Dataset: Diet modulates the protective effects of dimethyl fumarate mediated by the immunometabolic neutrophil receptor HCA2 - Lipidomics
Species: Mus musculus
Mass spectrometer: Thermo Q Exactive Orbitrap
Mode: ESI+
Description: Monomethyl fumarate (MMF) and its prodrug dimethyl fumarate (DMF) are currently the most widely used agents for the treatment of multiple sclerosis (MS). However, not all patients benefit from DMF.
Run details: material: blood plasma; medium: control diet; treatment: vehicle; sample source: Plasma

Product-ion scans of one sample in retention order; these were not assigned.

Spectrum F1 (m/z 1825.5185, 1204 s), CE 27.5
very strong	575.5049 601.5164
strong	135.1172 339.2919 576.5133 599.5060 602.5262 625.5217 647.5133
medium	133.1014 149.1328 163.1486 263.2383 623.5074

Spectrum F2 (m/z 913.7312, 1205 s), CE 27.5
very strong	913.7278
medium	91.9482 91.9547 190.0986 209.8057 219.0317
weak	70.9438 97.1019 319.3310 778.1767

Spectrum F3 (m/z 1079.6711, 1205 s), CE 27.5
very strong	90.9768 91.9505
strong	158.9645
medium	184.0732 207.1360 226.9533 350.9630 373.9816 479.2633 531.2059 563.0327

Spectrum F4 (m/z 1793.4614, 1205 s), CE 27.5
very strong	951.7512 952.7585
strong	616.0436 647.5096 722.4843 736.3682 801.3355 863.7120 925.7370 926.7435
medium	173.2342 215.8962 242.9592 275.1894

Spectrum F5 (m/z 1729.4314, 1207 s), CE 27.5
very strong	875.7128
strong	876.7152
medium	597.4866 619.4703
weak	571.4744 575.5057 595.4763 620.4808 621.4894 849.6956 901.7224 902.7348 1115.5325 1241.4237

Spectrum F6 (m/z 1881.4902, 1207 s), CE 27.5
very strong	951.7470 952.7516
strong	925.7289 926.7430
medium	144.9770 187.1415 248.3494 341.4118 380.9175 384.4513 597.4814 977.7629 1028.1143 1341.2000

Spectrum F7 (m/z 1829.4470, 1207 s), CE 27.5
very strong	925.7289
strong	926.7270
medium	575.5076 588.7463 623.5039 1074.2036 1299.7144 1794.0559
weak	131.0855 133.2047 142.9407 147.6896 248.7332 563.5270

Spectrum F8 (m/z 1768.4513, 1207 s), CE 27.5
very strong	889.7220 901.7268 926.7290
strong	863.7112 925.7307 927.7384
medium	131.2610 131.7008 208.7853 250.4547 269.2109 508.0693 581.3383 597.4872

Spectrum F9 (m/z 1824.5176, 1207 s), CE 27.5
very strong	575.5067
strong	348.5898 454.2132 544.6456 590.6054 671.5110 810.9976 1158.0024
medium	126.6107 128.6043 158.7936 171.1176 192.6144

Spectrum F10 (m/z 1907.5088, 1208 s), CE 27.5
very strong	951.7479 977.7657 1003.7722 1181.0436 1762.9108
strong	133.5571 139.2524 156.9254 201.7403 220.7785 325.3262 397.2055 852.9522

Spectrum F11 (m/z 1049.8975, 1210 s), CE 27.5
very strong	184.0739
weak	86.0967 91.9491 91.9552 125.0000 310.3113

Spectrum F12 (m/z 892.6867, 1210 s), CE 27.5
very strong	91.9539
strong	91.9477 370.7613 446.7307 682.6891
medium	69.0701 95.0860 264.8098 463.3969

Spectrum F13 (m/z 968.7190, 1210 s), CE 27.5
very strong	91.9485 91.9547
strong	82.9088 136.8602 374.3867 384.8437 442.2024

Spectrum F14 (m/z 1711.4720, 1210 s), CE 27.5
very strong	432.4344 677.4889 1192.5830
strong	135.8338 145.4190 202.6729 282.8465 296.1405 345.0718

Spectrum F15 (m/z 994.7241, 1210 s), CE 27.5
very strong	91.9518
medium	162.0403 240.9255 252.8967 282.3471 347.1471 393.3697 516.9269

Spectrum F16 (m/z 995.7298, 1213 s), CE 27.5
very strong	927.7447
medium	91.9515 623.5027 645.4847
weak	103.0826 601.5167 647.5002

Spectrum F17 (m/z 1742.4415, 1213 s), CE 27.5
very strong	901.7305
strong	863.7099
medium	145.1807 206.2255 229.4872 264.1092 284.4068 455.5948 908.6603 927.7596 1088.6161 1145.6989
weak	145.4059

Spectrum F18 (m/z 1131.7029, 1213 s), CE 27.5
very strong	90.9770 158.9647
strong	91.9508 226.9529
medium	927.7402
weak	142.1243 226.1253 226.8479 314.1927 332.8731 690.6909 923.3075

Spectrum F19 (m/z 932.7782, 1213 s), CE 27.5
very strong	81.0705 91.9542 95.0861
strong	67.0546 69.0703 83.0858 91.9483 93.0705 109.1020 135.1173 145.1024 149.1335 311.2605 313.2543

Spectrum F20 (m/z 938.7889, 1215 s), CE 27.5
very strong	91.9515
medium	94.0011 203.9967 266.9991 343.8549

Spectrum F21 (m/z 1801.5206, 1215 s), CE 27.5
very strong	575.5052 601.5219
strong	203.1798 337.2746 339.2894 623.5076
medium	133.1011 135.1170 201.1641 269.2268 313.2770 576.5081 602.5216 625.5231

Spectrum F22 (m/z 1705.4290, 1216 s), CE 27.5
very strong	901.7276
strong	575.5026 902.7322
medium	573.4948 574.4946 576.5085 577.5153 602.5293 645.4866 825.6902 875.7174 876.7169 927.7502 928.7432

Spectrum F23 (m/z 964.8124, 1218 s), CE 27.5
very strong	91.9541
strong	91.9481 135.0033 190.9408 450.7486 832.1500 879.7314

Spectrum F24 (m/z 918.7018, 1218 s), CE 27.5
very strong	91.9526
strong	95.0856
medium	73.8902 84.8651 122.9493 833.0610

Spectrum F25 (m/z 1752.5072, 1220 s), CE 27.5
very strong	575.5052
strong	601.5202
medium	121.1010 135.1164 263.2375 313.2744 337.2740 339.2891 549.4909 573.4892 576.5094 577.5204 599.5032 623.5070

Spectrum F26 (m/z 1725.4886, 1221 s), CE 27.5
very strong	575.5052
strong	549.4888 573.4913 577.5222
medium	123.1169 201.1634 203.1819 239.0954 269.2274 313.2772 597.4883 599.5066 601.5264 1687.1400

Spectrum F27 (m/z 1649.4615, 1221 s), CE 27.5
very strong	575.5042
strong	547.4772 549.4916 573.4932 574.4952 576.5090
medium	215.3905 505.9546 523.4728 524.4781 548.4755 550.4949 615.5369 760.6301

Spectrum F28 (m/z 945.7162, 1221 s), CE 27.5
very strong	877.7289
medium	91.9520 575.5074 597.4875
weak	67.0548 95.0857 519.5492 595.4711 621.4844 799.3282 877.5608

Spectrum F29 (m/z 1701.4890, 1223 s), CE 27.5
very strong	575.5052
strong	573.4894 576.5082 599.5050
medium	263.2374 549.4895 574.4931 600.5084 601.5201
weak	121.1016 123.1171 239.2374 550.4921 602.5216

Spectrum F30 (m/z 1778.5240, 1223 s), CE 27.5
very strong	575.5051
strong	599.5053 601.5218
medium	135.1165 263.2379 339.2914 576.5085 577.5237 600.5093 603.5359 623.5081 625.5216 649.5206
weak	123.1167

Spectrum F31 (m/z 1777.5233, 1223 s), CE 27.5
very strong	575.5043
strong	599.5045
medium	337.2746 577.5228 601.5228 603.5403 625.5233 649.5250
weak	131.0855 263.2375 313.2763 339.2900 623.5072 1082.1880

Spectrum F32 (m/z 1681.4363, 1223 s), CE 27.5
very strong	851.7131 877.7260
strong	825.6945 852.7138 878.7288
medium	572.4727 575.4987 576.5099 595.4797 597.4896 826.7041
weak	399.5264 571.4785 621.4916

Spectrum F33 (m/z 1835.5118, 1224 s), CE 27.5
very strong	953.7614
strong	903.7453 954.7604 979.7740
medium	623.5069 671.5016 904.7480 980.7787
weak	597.4893 601.5183 621.4920 877.7297 1479.3945 1489.9154

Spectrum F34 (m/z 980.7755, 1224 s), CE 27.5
very strong	980.7772
strong	91.9511
medium	184.0750
weak	119.9489 192.0020 454.8950 676.5388 697.5134

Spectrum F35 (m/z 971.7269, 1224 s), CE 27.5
very strong	903.7441
strong	91.9512
medium	621.4824 623.5070
weak	77.1084 80.0635 95.0858 452.2723 601.5217 608.8123 903.5759 920.5456

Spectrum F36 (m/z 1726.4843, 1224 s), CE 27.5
very strong	575.5072 599.5045
medium	126.9203 170.7365 239.2377 246.6319 260.9760 301.7181 488.1448

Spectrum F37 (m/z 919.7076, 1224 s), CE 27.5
very strong	91.9492 851.7100
strong	121.1026 264.2697 265.2731 434.2051 478.7851 609.0151 739.0754 880.3483
medium	109.1014 213.1620 465.7240 575.1240

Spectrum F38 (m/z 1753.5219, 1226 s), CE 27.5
very strong	575.5051 599.5051 601.5204
strong	600.5083 602.5241
medium	121.1015 123.1172 263.2376 573.4884 576.5084 603.5354
weak	135.1172 265.2533 577.5201

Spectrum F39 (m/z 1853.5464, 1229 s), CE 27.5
very strong	577.5215 903.7461
strong	358.3076 444.8051 603.5377 649.5198 877.7271 904.7504 928.7504 929.7661 1416.6013
medium	265.2516 312.1884 462.7164

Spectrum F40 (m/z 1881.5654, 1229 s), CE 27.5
very strong	384.4766 587.3779 603.5463 618.2267 825.7559 991.0679 1022.5763 1712.0897
strong	174.5366 208.4661 259.9445 261.3025 377.9313 454.2254

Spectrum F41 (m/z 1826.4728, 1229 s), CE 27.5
very strong	877.7252 903.7488
strong	621.5029 679.3127 861.0729 1360.7422
medium	156.5489 188.7058 245.2563 274.2227 372.4397

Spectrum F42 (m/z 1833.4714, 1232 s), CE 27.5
very strong	927.7430
strong	928.7445
medium	577.5176 599.5056 601.5228 671.5035
weak	351.2293 602.5229 604.5438 627.5355 645.4878 649.5272 1533.0258 1571.2648

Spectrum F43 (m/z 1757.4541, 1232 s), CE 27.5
very strong	901.7288
strong	575.5057 599.5049 600.5109 877.7314 902.7359 927.7434 928.7545
medium	576.5108 577.5148 601.5178 602.5234 603.5320 645.4876

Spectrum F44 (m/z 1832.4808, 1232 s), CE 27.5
very strong	927.7416
strong	601.5184
medium	265.2540 575.5107 577.5231 578.5184 599.5060 602.5243 603.5336 604.5369 625.5228 626.5267 627.5388 671.5034

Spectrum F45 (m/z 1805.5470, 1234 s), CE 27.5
very strong	575.5076 577.5202 601.5214 603.5351
strong	339.2904 578.5255 599.5063 625.5211 627.5341
medium	135.1166 149.1326 263.2388 265.2536 604.5426

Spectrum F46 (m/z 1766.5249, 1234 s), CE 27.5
very strong	577.5221
strong	216.9543 263.2372 264.5177 307.6036 344.5024 352.1116 578.5300 716.2943 1488.4568
medium	122.3020 145.5333 213.6242 236.7377

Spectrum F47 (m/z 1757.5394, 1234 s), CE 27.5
very strong	599.5042 600.5095 602.5274 877.7325 901.7300 903.7499 927.7318
strong	201.1627 277.9331 328.2494 576.5061 578.5225 697.6342 990.8628

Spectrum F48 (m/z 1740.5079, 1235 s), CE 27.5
very strong	217.6321 239.0956 374.9753 603.0018 1279.2266
strong	131.9939 168.6852 173.3612 260.5305

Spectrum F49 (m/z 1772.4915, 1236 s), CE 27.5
very strong	891.7419 903.7444 929.7597
strong	865.7306 892.7463 904.7467 930.7629
medium	599.5060 611.5051 625.5198 647.5019 866.7363
weak	577.5193 648.5040

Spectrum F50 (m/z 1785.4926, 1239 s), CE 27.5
very strong	903.7446
strong	904.7468
medium	647.5065 877.7277 929.7613
weak	575.5093 577.5181 599.5029 600.5093 621.4857 625.5251 648.5094 878.7333 930.7580

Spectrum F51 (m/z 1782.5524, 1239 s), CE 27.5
very strong	575.5048 603.5365
strong	339.2910 577.5200 604.5362 625.5242
medium	135.1169 203.1794 265.2537 576.5037 578.5246 601.5200 626.5254 651.5355

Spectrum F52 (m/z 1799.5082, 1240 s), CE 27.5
very strong	929.7652
strong	891.7549 917.7574 930.7676
medium	152.3441 176.0768 792.2714 840.7717 903.7596 1789.3818

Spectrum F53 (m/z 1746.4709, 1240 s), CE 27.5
very strong	903.7465
strong	414.6576 514.7263 515.4707 610.6156 865.7355 929.7587 930.7631 931.7724 932.7764 1194.5355 1690.8447
medium	301.9462 365.0473

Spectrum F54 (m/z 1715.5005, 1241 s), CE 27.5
very strong	903.7433
medium	599.5029 601.5211 602.5239 603.5294 647.4995 834.7546
weak	523.4749 570.5529 571.5531 577.5198 604.5392 621.4882 904.7443

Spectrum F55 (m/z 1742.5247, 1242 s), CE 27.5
very strong	929.7603
strong	930.7615
medium	625.5223 834.7568
weak	577.5219 592.5364 603.5388 626.5261 645.4886 647.5013 648.5096 673.5178 835.7623 931.7620

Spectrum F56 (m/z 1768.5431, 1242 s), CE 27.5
very strong	955.7753
strong	956.7828
medium	651.5417 673.5206 834.7512
weak	407.4163 550.4986 577.5270 603.5349 646.6176 891.8762 1455.5599 1592.0950 1665.7355

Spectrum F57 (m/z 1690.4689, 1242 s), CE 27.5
very strong	575.5079 576.5098 577.5137 879.7455
strong	570.5505 571.5536 572.5546 578.5226 603.5338 604.5396 877.7273 878.7361
medium	524.4780 833.7531

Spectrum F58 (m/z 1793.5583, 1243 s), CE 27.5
very strong	981.7931
strong	409.2967 572.4713
medium	125.0775 131.4064 134.5669 137.1465 144.5074 158.5600 186.8142 205.8994 228.5963 298.8567 317.4079

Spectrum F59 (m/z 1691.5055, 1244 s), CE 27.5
very strong	879.7440 880.7478
strong	834.7557
medium	597.4877 623.5024 835.7609
weak	570.5514 575.5055 577.5197 592.5303 598.4909 599.5022 601.5203 624.5084

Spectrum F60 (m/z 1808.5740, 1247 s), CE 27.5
very strong	577.5214 601.5215 603.5368
strong	339.2913 575.5046 578.5248 602.5223 604.5383 651.5380
medium	133.1011 135.1168 203.1796 263.2369 265.2534
